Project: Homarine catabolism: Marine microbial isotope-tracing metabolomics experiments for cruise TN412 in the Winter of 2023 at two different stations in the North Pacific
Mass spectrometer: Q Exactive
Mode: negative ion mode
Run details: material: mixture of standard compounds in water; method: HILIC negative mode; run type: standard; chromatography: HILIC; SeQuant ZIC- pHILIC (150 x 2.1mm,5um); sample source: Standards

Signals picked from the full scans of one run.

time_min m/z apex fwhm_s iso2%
24.64 110.035 5.9e5 42 -
24.64 152.046 5.2e5 29 -
24.64 124.051 4.8e5 46 -
24.64 114.019 4.6e5 44 -
24.64 93.008 4.5e5 42 -
24.64 72.992 4.4e5 13 -
24.64 164.046 4.3e5 44 -
24.64 150.066 4.1e5 27 -
24.64 85.003 4.0e5 46 -
24.64 94.029 3.9e5 22 -
24.64 118.040 3.6e5 36 -
24.64 139.050 3.3e5 26 -
24.64 120.056 3.1e5 33 -
24.64 111.055 3.1e5 27 -
24.64 130.040 3.0e5 26 -
24.64 90.009 2.9e5 31 -
24.64 161.046 2.7e5 29 -
24.64 146.035 2.6e5 42 -
24.64 160.051 2.6e5 31 -
24.64 67.029 2.5e5 44 -
24.64 141.030 2.5e5 26 -
24.64 120.019 2.4e5 45 -
24.65 92.024 1.1e6 29 -
24.65 96.008 8.1e5 12 -
24.65 108.019 7.7e5 46 -
24.65 69.008 5.9e5 27 -
24.65 61.987 5.7e5 17 -
24.65 80.964 5.6e5 4 -
24.65 76.987 5.5e5 7 -
24.65 100.985 5.4e5 34 -
24.65 84.008 3.1e5 27 -
24.65 100.003 3.0e5 27 -
24.65 72.008 2.9e5 37 -
24.65 84.019 2.9e5 42 -
24.65 126.030 2.4e5 45 -
24.67 129.030 2.2e5 29 -
24.68 61.017 2.6e5 7 -
24.72 119.024 4.9e5 10 -
24.72 127.050 3.2e5 26 -
24.75 90.970 7.8e5 4 -
24.76 61.001 3.3e5 6 -
24.78 140.965 4.5e5 27 -
24.79 125.035 8.6e5 12 -
24.79 80.964 5.4e5 13 -
24.81 107.024 1.2e6 15 -
24.81 82.029 9.7e5 6 -
24.81 99.019 7.8e5 13 -
24.81 94.992 7.7e5 12 -
24.82 133.040 2.6e5 17 -
24.87 86.024 9.9e5 8 -
24.90 132.983 4.8e5 13 -
24.91 248.973 1.4e6 4 -
24.91 119.024 4.7e5 6 -
24.93 82.029 9.3e5 8 -
24.93 96.008 6.6e5 8 -
24.93 76.003 2.3e5 27 -
24.95 92.024 1.0e6 17 -
24.95 82.040 2.7e5 44 -
